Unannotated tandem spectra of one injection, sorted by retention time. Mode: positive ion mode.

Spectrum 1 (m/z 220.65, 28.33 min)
203.0861	100
202.0105	70
204.0629	28
178.0755	25
192.0401	21
177.1330	20
179.0092	19
162.0699	16
193.0021	15
176.0450	15
174.0333	11
164.0388	11
175.0950	11
161.0666	9

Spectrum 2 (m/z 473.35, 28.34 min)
431.2320	100
413.2221	94
455.1754	43
429.2405	18
456.2147	14
430.3024	9
427.2330	8
445.1228	8
446.1633	7
428.2344	7
412.1386	5
413.7318	5
454.0746	5
432.2197	5

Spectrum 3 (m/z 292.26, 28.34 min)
219.1349	100
274.1188	60
275.1125	22
264.1345	18
248.0844	13
246.0143	11
250.1810	10
233.1331	9
247.0574	7
232.1379	7
249.0598	6
256.0085	6
265.1093	5
218.0483	5

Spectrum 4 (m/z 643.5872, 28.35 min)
625.2286	100
626.2961	70
599.2993	25
571.6401	24
598.1991	22
607.8531	20
313.2467	18
575.2436	18
368.2069	17
537.4777	16
600.2675	15
569.2885	14
607.1230	12
597.2875	12

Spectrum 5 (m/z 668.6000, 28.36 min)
650.9681	100
650.0352	44
625.2249	38
587.1227	19
619.9446	19
605.8030	18
624.1228	17
345.0334	17
373.0582	16
259.2238	16
522.3475	16
594.3138	14
369.3326	14
609.2911	14

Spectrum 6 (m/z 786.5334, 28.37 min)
664.3452	100
641.4082	23
663.1681	20
684.7621	19
769.0435	17
497.3661	16
702.5227	15
769.9351	13
743.5460	12
549.5560	12
768.5186	11
515.6569	11
545.1631	11
701.7210	10

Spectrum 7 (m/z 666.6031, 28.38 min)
648.3034	100
610.3182	51
622.3862	46
649.3024	35
609.3789	30
623.3073	26
620.2739	21
638.4615	20
221.1309	20
567.7855	19
396.0284	16
561.0120	16
553.2521	15
519.3412	15

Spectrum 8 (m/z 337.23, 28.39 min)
319.1627	100
320.1068	44
337.2279	34
293.0871	24
291.1068	17
295.1213	16
310.2285	15
309.2384	15
279.1748	13
278.2859	12
292.2095	11
301.1002	11
294.1532	11
318.3714	10

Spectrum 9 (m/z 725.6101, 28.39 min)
432.1299	100
431.1256	94
708.2200	87
682.3350	42
683.1853	33
684.2911	30
473.2009	26
698.6130	24
597.7338	22
445.2430	20
690.0461	18
709.3646	18
681.5441	17
351.1963	16

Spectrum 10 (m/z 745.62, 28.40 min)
727.4147	100
701.2841	71
626.4092	49
449.1222	39
728.1972	35
361.2937	33
699.1194	31
392.9043	31
473.2645	28
415.1610	27
709.0908	26
552.6172	26
491.4665	26
492.1684	25

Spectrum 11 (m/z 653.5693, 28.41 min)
383.2888	100
635.2986	92
636.2952	44
401.2284	33
610.1415	23
319.2798	20
233.1044	17
593.1697	15
345.3404	14
617.4704	14
356.8639	14
607.1235	14
247.1897	13
573.4311	13

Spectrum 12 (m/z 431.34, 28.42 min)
413.2552	100
414.2265	19
387.0785	14
372.2998	6
371.2108	6
363.0504	6
395.2437	5
343.2090	5
370.0502	5
388.1147	5
369.2871	4
385.0990	4
404.4312	4
373.0138	4

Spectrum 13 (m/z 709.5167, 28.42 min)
664.3356	100
608.0461	12
663.3484	11
691.1102	9
709.5217	9
651.3741	5
608.5480	5
681.2892	3
691.9039	3
606.9729	3
398.9862	3
694.5754	2
649.8126	2
331.1566	2

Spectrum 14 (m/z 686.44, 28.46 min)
668.3337	100
667.3418	31
642.2950	26
669.2740	24
640.0695	19
640.5722	18
627.3415	14
612.3599	12
498.3094	12
641.3198	12
584.1602	11
587.3753	11
486.1901	10
355.1715	10

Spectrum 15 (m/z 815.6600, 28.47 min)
757.4169	100
773.0857	32
771.2058	20
725.4961	19
774.4579	17
797.0943	14
724.9563	13
797.6545	12
669.4421	12
505.2641	10
799.1851	10
342.1549	10
712.5161	9
755.6938	8

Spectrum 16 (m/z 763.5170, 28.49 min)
745.3438	100
746.3207	44
716.8907	40
720.5515	32
735.2000	32
451.0108	31
482.3810	23
365.3175	19
608.1218	18
388.9987	17
684.3329	16
553.0925	16
706.9831	16
337.9786	14

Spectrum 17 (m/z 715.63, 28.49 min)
697.2661	100
698.1907	37
672.2614	31
657.6290	31
671.1699	27
669.3308	26
532.5377	16
417.0932	16
538.9880	15
596.3405	15
404.2496	15
639.5156	14
400.2831	14
569.2978	13

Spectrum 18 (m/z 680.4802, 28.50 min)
663.1598	100
645.2200	46
662.4903	40
601.3759	38
521.2241	37
664.2361	35
663.6993	31
592.4755	30
646.3447	28
635.2186	27
653.3926	26
638.2599	26
538.3490	24
528.2805	23

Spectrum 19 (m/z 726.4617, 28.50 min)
431.9208	100
431.0221	52
709.4067	37
699.1149	32
685.4180	18
683.3763	17
595.0174	16
450.1454	15
691.4727	12
684.3039	12
580.9389	12
708.6459	12
421.0212	12
474.0095	12

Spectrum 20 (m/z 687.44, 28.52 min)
669.2997	100
668.4146	47
658.7820	28
670.3809	23
640.9397	20
651.2490	18
643.3718	17
541.5562	17
652.4150	17
627.5489	16
470.7992	16
423.1844	16
626.2251	15
560.9157	15

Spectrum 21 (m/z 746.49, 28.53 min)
663.2416	100
728.4244	16
729.3214	11
687.1459	10
727.8494	10
423.0687	9
705.5743	8
703.4245	8
420.3067	7
702.2786	7
415.2812	6
546.3137	6
668.7762	6
525.4292	6

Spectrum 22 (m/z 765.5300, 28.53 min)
747.2416	100
500.5361	37
721.6790	32
482.4983	29
372.3318	26
719.6396	24
721.1772	21
497.1221	20
729.2367	19
718.9350	19
477.3394	18
746.7204	17
377.2234	17
416.9194	17

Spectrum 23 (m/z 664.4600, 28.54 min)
608.2479	100
552.1782	34
607.1615	28
551.2578	17
496.1925	3
495.1990	3
646.1887	3

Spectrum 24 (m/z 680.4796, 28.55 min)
663.2256	100
662.3481	71
635.3585	29
636.8968	21
569.0583	18
507.2224	16
462.3295	15
644.1607	14
661.1438	14
638.1545	13
633.9112	13
653.5555	13
402.1627	13
620.2781	13

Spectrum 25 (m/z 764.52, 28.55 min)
746.3730	100
747.4329	91
718.1064	61
411.2233	54
736.6228	53
479.5573	45
648.8770	39
485.3291	38
508.2743	37
702.3005	37
353.0679	34
591.3499	33
664.3512	31
548.4011	31

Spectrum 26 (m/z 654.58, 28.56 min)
654.5835	100
383.2422	12
636.0129	11
636.5310	10
384.3588	8
637.1821	7
369.0372	7
610.1753	7
595.2509	7
401.2911	6
390.2512	5
627.3008	4
215.1663	4
359.0960	4

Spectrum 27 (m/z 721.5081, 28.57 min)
703.3766	100
585.0666	32
703.9943	29
397.1806	27
702.7982	26
653.1912	22
674.9686	22
689.1789	19
684.8107	18
677.6390	16
357.2604	15
635.1799	14
408.4752	14
693.3295	14

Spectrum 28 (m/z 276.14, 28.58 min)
258.1221	100
259.0241	29
230.2396	21
248.1111	20
216.0385	17
232.1582	15
231.0783	15
233.0953	12
217.9896	11
234.1891	9
217.0169	9
244.1642	8
202.1073	7
204.0161	7

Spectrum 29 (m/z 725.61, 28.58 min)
431.0270	100
445.4162	27
473.3326	25
707.2335	23
448.9225	21
681.3127	15
690.2132	9
693.2786	8
453.4602	7
561.8674	7
621.3475	7
645.1259	7
679.5529	6
395.1847	6

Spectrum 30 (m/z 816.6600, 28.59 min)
758.4840	100
798.3148	65
774.1591	42
776.4565	31
775.8878	29
775.1543	29
770.4481	25
772.2170	25
736.2195	21
773.3069	21
598.0316	20
617.0955	19
799.7690	19
522.3811	18

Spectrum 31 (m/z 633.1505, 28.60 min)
615.2886	100
614.3631	90
573.3760	26
548.2214	23
616.3496	21
600.7713	20
574.3585	15
587.3518	14
543.7633	14
480.2599	14
604.3525	14
589.3306	14
494.4359	13
516.0899	13

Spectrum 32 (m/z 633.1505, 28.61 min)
616.2933	100
615.2192	73
589.3913	29
574.1089	23
353.2196	21
552.5051	18
444.3409	17
325.0624	15
401.3203	14
597.3934	14
537.8229	14
426.1325	14
359.2785	13
590.9799	12

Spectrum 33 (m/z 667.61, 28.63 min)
649.2227	100
624.4222	74
623.2715	65
639.0908	61
611.3071	60
650.2053	48
607.3842	43
622.1879	35
631.4180	32
651.4073	30
620.7796	29
632.1580	27
410.2214	25
309.1880	24

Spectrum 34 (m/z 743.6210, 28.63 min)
725.3937	100
488.9443	22
491.1915	19
726.6399	19
685.4051	17
726.0123	12
355.2693	11
479.5395	10
727.3045	9
602.3359	9
573.7851	9
359.0721	8
683.2539	8
599.3912	8

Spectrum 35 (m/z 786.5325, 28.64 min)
663.2657	100
607.2766	13
768.1867	11
767.4234	6
663.8633	5
728.5409	5
684.0116	4
292.2588	4
443.2513	3
726.5595	3
769.1229	3
648.1094	2
403.8238	2
530.3947	2

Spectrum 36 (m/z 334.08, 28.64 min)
316.1271	100
306.1825	33
315.1649	29
288.1399	26
290.1526	18
317.1329	18
289.0748	17
275.0124	16
291.1251	14
305.1791	13
272.0365	12
298.2460	11
292.1611	10
276.2219	9

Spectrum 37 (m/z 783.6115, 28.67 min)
765.4462	100
783.6028	70
739.3556	19
621.0775	19
766.1758	14
577.1896	12
764.7476	12
423.3920	12
710.0027	11
665.5138	10
737.3949	9
666.6672	9
347.1525	8
747.7245	8

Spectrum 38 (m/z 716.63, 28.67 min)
575.4542	100
698.3022	51
672.1616	27
670.2449	20
657.1893	15
699.4253	13
534.8683	13
595.8502	13
413.2026	12
419.3128	11
697.6599	11
526.3492	10
437.9446	9
399.2769	9

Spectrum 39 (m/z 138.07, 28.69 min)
120.9342	100
95.9090	72
111.1120	54
110.0054	49
94.8745	26
68.9121	21
120.0110	17

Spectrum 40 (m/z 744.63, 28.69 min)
726.4510	100
700.9799	23
727.3326	21
568.9984	19
728.4462	18
613.2227	17
686.5657	16
683.7048	15
684.6967	14
490.2514	13
655.3452	13
323.0104	13
687.0713	12
685.9369	11

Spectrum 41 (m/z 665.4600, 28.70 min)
609.2007	100
608.2076	41
553.2231	39
552.2209	18
647.2419	11
621.2979	7
607.2321	6
648.2600	5
551.3570	4
477.5082	4
497.2558	4
496.2962	4
619.3502	3
533.1525	3

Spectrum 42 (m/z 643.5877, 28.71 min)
625.3251	100
599.2103	87
516.3010	34
575.2861	29
457.0860	25
387.1011	21
634.1913	19
626.1865	19
515.1361	18
315.0351	17
356.0384	16
497.5217	15
600.3495	15
623.2158	14

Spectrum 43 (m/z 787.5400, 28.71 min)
664.3263	100
663.4749	29
768.9339	18
718.5632	16
608.3271	13
625.3787	13
741.5543	10
326.3492	10
699.5188	10
759.4666	10
743.4911	9
438.4207	8
769.6755	8
727.3051	8

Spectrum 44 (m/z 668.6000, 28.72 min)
650.3605	100
625.3383	67
668.5918	58
651.3439	54
649.6647	28
531.6244	25
345.3200	25
541.3680	24
349.0321	23
605.3348	22
413.3369	21
456.3893	20
602.4307	20
337.2519	20

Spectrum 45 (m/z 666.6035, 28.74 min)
610.2886	100
609.2699	100
554.1932	89
625.4935	51
553.3323	47
638.3304	42
648.3563	42
622.1536	39
608.4311	36
649.4388	36
623.3576	31
498.5168	24
413.0143	23
630.3318	22

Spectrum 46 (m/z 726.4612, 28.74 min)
431.0843	100
449.1400	24
431.9927	23
473.3967	12
707.6300	8
708.2281	7
683.2086	7
472.1844	7
690.3124	7
491.0137	5
613.3674	5
682.4444	4
666.8210	4
709.2841	4

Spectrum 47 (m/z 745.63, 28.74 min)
727.4484	100
684.8469	29
702.2724	27
699.6343	24
702.9420	19
658.4589	18
728.3163	14
706.8763	12
627.2778	12
368.2226	12
531.4063	12
429.2740	11
699.1245	11
704.6467	11

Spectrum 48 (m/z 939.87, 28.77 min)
417.0365	100
431.2444	97
921.3358	66
277.2867	50
911.3467	50
515.4679	45
903.2358	45
457.3604	42
506.8452	39
535.2582	37
558.8879	36
661.1862	32
881.5560	30
432.3269	30

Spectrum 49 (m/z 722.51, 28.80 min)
704.2521	100
663.4847	41
653.9854	24
465.2698	23
393.1736	22
678.3557	21
650.3087	18
440.0989	17
343.1263	17
487.3373	17
372.1545	15
677.0177	15
704.8923	14
713.0172	14

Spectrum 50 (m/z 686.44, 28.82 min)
668.3237	100
625.2370	73
667.5037	63
658.6310	54
551.6081	46
669.2681	44
626.2422	37
471.2806	36
650.3184	36
472.5653	35
641.4750	35
541.2678	33
628.3656	29
639.4691	29

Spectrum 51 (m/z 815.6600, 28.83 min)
757.3984	100
773.0853	67
797.3459	45
725.5789	26
493.6043	20
799.4832	19
774.6602	19
755.2292	18
729.4720	18
663.3583	18
372.7928	13
559.4885	12
653.2604	11
771.4406	11

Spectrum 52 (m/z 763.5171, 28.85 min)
745.1541	100
368.2954	60
735.0963	54
727.0870	47
446.0963	45
717.3173	43
608.5024	42
442.5007	39
467.2283	39
372.0637	39
379.4372	38
657.4717	37
503.1685	36
710.1198	34

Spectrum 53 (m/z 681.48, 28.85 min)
663.2226	100
664.4390	65
637.5261	51
492.5478	39
653.2119	33
535.4820	30
635.1057	26
358.2722	24
457.3276	22
623.3195	22
611.5260	22
338.0828	22
360.2622	21
221.0081	21

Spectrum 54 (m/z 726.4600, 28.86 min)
432.1002	100
709.3785	38
430.9991	38
680.9040	18
691.3185	17
432.8996	16
684.3315	14
726.4584	13
683.3992	13
557.1939	12
334.9571	12
473.3440	12
493.3372	11
697.4368	10

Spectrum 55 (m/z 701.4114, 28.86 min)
683.3229	100
396.8347	35
682.1904	30
684.4208	26
497.1275	25
331.1138	24
641.4198	23
623.3812	22
395.4490	21
360.1453	20
657.4554	20
453.4182	17
538.8899	16
613.4539	15

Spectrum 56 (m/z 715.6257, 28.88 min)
697.2747	100
595.5309	88
698.3533	78
671.1090	58
672.2527	55
669.1077	54
603.1110	54
559.0730	53
655.3597	51
693.6131	49
687.8536	49
411.1158	48
613.3804	41
343.1471	36

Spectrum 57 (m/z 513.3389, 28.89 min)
495.2935	100
496.2321	56
469.2592	51
470.1891	26
486.3104	20
445.1770	20
483.3551	18
453.1256	15
439.3435	15
386.3127	15
455.3830	14
484.9596	13
351.2334	12
261.1568	12

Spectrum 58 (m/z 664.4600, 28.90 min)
608.2242	100
607.2809	42
552.2072	36
551.2926	19
496.3232	3
646.2587	3
495.2045	2

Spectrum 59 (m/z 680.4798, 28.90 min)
662.2856	100
637.5101	62
421.4351	25
663.5206	24
648.2391	24
583.5457	22
622.2419	21
636.5070	16
588.4243	16
535.2658	16
359.0132	15
506.5608	13
361.1981	13
351.2406	13

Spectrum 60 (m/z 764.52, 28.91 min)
746.4426	100
720.5250	47
482.2975	36
663.2142	35
710.5150	34
728.5372	34
401.3001	32
547.5103	30
674.5239	29
402.4314	28
677.4756	26
463.2772	26
721.2002	25
678.5264	24

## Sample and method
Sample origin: Ircinia campana
Acquired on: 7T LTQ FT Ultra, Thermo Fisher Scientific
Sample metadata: material: seawater dissolved organic matter extract; treatment: inhalant reef water; method: reverse phase LC, positive ESI, FT-ICR; setting: near-shore hard bottom reef
Dataset: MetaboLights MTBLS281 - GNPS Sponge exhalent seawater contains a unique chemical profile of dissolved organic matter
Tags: Coral reef sea water
